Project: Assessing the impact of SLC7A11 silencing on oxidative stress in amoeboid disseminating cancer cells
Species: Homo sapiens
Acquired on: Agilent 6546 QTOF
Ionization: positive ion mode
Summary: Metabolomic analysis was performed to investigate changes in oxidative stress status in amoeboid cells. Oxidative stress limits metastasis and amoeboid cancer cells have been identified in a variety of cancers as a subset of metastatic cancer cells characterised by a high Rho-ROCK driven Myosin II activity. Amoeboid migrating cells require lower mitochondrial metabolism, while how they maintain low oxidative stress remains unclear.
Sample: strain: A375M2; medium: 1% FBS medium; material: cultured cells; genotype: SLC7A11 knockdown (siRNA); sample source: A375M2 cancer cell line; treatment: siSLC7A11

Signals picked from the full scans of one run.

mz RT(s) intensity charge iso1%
196.916 351 1.3e4 - -
282.892 351 7.5e3 - -
129.138 352 6.8e3 - -
230.889 353 9.1e3 - -
374.903 354 1.9e4 - -
326.867 354 4.6e3 - -
304.886 355 6.5e3 - -
959.969 355 4.6e3 - -
203.222 355 4.5e3 - -
440.852 357 5.1e3 - -
118.947 358 8.3e3 - -
396.897 358 6.8e3 - -
414.849 358 4.5e3 - -
272.134 359 6.3e3 - -
418.867 359 5.1e3 - -
236.909 360 6.2e3 - -
572.858 360 4.7e3 - -
223.068 362 1.1e4 1 17
394.851 362 7.0e3 - -
406.943 363 8.0e3 - -
201.086 364 1.0e4 - -
113.070 364 1.0e4 - -
215.015 364 7.0e3 - -
396.885 364 6.9e3 - -
396.892 366 7.1e3 - -
198.962 368 5.5e3 - -
398.874 370 8.5e3 - -
594.840 371 4.6e3 - -
176.979 373 7.1e3 - -
642.736 376 5.3e3 - -
396.898 377 7.9e3 - -
224.885 377 4.7e3 - -
214.927 378 1.8e4 - -
264.898 382 5.8e3 - -
396.259 383 1.1e4 1 21
396.892 384 8.6e3 - -
343.959 385 7.9e3 - -
654.769 385 4.9e3 - -
824.717 386 4.7e3 - -
154.083 387 5.5e3 - -
545.948 388 9.8e3 - -
129.102 389 6.3e3 - -
632.788 392 7.1e3 - -
508.001 395 1.0e4 - -
721.910 395 4.8e3 - -
236.909 396 7.5e3 - -
529.982 396 6.3e3 - -
216.897 397 5.3e3 - -
567.929 398 7.0e3 - -
326.868 398 4.6e3 - -
174.877 399 5.5e3 - -
246.934 400 1.3e4 - -
123.055 400 1.2e4 - -
465.206 400 7.8e3 - -
127.072 400 7.7e3 - -
119.035 400 4.6e3 - -
112.050 401 1.3e4 - -
396.259 401 8.8e3 - -
271.125 401 8.1e3 - -
226.068 401 7.2e3 - -
150.054 401 6.5e3 - -
269.109 402 1.1e4 - -
266.110 402 7.7e3 - -
228.083 402 5.1e3 - -
150.077 402 5.1e3 - -
102.127 403 7.5e3 - -
106.065 404 9.5e3 - -
253.078 404 7.3e3 - -
231.097 405 8.7e3 - -
229.154 405 8.2e3 - -
156.076 406 1.3e4 - -
138.066 406 1.2e4 - -
162.065 407 6.6e3 - -
158.153 407 6.0e3 - -
641.146 408 1.3e4 1 34
490.122 408 5.8e3 - -
180.929 409 2.0e4 - -
424.100 409 8.8e3 - -
780.753 409 5.7e3 - -
241.153 410 1.9e4 1 19
195.112 410 1.8e4 - -
134.099 410 9.7e3 - -
102.091 410 9.4e3 - -
116.088 410 8.0e3 - -
169.096 411 2.0e4 1 10
241.116 411 4.5e3 - -
109.063 412 1.7e4 - -
435.207 412 5.5e3 - -
121.039 412 4.6e3 - -
236.121 413 1.7e4 - -
110.071 413 1.6e4 - -
229.117 413 4.9e3 - -
187.107 413 4.6e3 - -
535.986 414 2.2e4 - -
348.121 414 2.0e4 1 21
304.065 414 1.2e4 - -
366.039 414 1.1e4 - -
360.023 414 1.1e4 - -
132.109 414 1.0e4 - -
194.044 414 8.9e3 - -
